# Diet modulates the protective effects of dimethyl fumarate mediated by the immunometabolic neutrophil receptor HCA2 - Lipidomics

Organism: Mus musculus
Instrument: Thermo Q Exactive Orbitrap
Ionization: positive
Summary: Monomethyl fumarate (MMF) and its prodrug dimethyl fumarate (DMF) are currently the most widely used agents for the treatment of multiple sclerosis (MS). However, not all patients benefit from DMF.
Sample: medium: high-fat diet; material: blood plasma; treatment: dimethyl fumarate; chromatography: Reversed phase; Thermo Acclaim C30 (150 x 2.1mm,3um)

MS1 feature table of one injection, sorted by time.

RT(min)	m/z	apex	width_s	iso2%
11.70	2109.989	1.1e6	17	-
11.70	1637.691	9.6e5	20	-
11.70	2123.001	9.2e5	14	-
11.70	2063.495	8.1e5	19	-
11.70	1691.190	8.0e5	17	-
11.70	1233.899	7.0e5	26	-
11.70	1273.391	6.8e5	20	-
11.77	1599.213	4.6e6	20	-
11.77	1588.163	2.0e6	23	65
11.77	1687.179	1.8e6	26	52
11.77	1586.214	1.6e6	17	-
11.77	1686.182	9.7e5	17	-
11.77	1701.190	9.4e5	17	-
11.77	895.666	7.9e5	23	-
11.77	1653.692	7.7e5	20	-
11.77	754.618	7.0e5	38	-
11.77	1641.687	6.8e5	30	-
11.81	797.655	5.3e6	12	-
11.81	796.585	3.8e6	29	-
11.81	1738.196	2.2e6	19	51
11.81	1630.215	1.9e6	26	-
11.81	1608.210	1.6e6	15	-
11.81	1653.192	1.5e6	19	-
11.81	635.540	1.2e6	23	-
11.81	1286.393	1.1e6	20	-
11.81	1692.699	1.1e6	23	-
11.81	1666.187	6.5e5	23	-
11.87	798.541	1.7e6	12	-
11.87	994.573	1.4e6	29	-
11.87	842.602	1.3e6	26	-
11.87	791.614	1.3e6	29	-
11.87	847.097	1.2e6	26	-
11.87	1579.184	1.1e6	26	-
11.87	943.575	1.0e6	29	-
11.87	1629.200	7.2e5	12	-
11.87	864.574	6.3e5	35	-
11.92	742.574	8.0e6	18	-
11.92	816.588	4.4e6	15	-
11.92	613.556	2.6e6	15	-
11.92	1558.214	2.3e6	15	36
11.92	1580.197	2.3e6	15	106
11.92	1604.195	2.1e6	15	87
11.92	850.571	1.5e6	27	-
11.92	1532.203	9.9e5	15	-
11.92	829.608	7.7e5	12	-
11.92	764.617	7.4e5	12	-
11.92	1207.397	7.1e5	12	-
11.92	1194.389	4.8e5	12	-
11.92	1220.899	4.8e5	12	-
11.92	1130.548	4.7e5	17	-
11.96	902.586	7.8e6	25	18
11.96	864.647	6.0e6	22	-
11.96	848.652	2.4e6	18	-
11.96	1554.184	1.1e6	12	-
11.96	919.577	8.3e5	26	-
11.96	624.572	7.2e5	9	-
11.96	803.629	7.1e5	15	-
11.96	892.558	6.3e5	19	-
11.96	1492.203	5.8e5	9	-
11.96	893.561	5.7e5	26	-
11.96	1662.229	4.9e5	17	-
11.96	781.557	4.8e5	72	-
11.96	709.515	4.1e5	14	-
11.96	642.584	3.8e5	14	-
11.96	856.583	3.4e5	47	-
11.96	1568.185	2.4e5	12	-
12.01	970.574	1.2e6	19	-
12.01	872.653	1.2e6	19	-
12.01	771.639	8.1e5	13	-
12.01	1593.202	7.3e5	9	-
12.01	664.565	6.9e5	12	-
12.01	1038.561	5.8e5	22	-
12.01	1490.871	5.7e5	12	-
12.01	824.553	5.2e5	29	-
12.01	1514.188	5.2e5	12	-
12.01	904.559	4.4e5	17	-
12.01	878.580	4.2e5	26	-
12.01	1000.737	3.6e5	39	-
12.01	944.559	3.5e5	20	-
12.01	824.536	3.1e5	13	-
12.07	914.586	2.4e6	19	-
12.07	754.575	1.3e6	13	-
12.07	1468.890	7.7e5	13	-
12.07	982.573	5.6e5	17	-
12.07	972.545	4.4e5	17	-
12.07	853.566	3.3e5	17	-
12.07	793.621	2.3e5	10	-
12.12	900.571	6.9e5	29	-
12.12	883.668	4.6e5	13	-
12.12	563.465	4.4e5	13	-
12.12	827.665	4.2e5	13	-
12.12	1106.550	3.7e5	17	-
12.12	804.591	3.5e5	10	-
12.16	794.571	8.0e6	14	-
12.16	653.551	1.8e6	14	-
12.16	816.552	1.3e6	14	-
12.16	861.685	1.2e6	17	-
12.16	838.537	9.5e5	14	-
12.16	974.510	2.9e5	14	-
12.16	1630.177	2.6e5	10	-
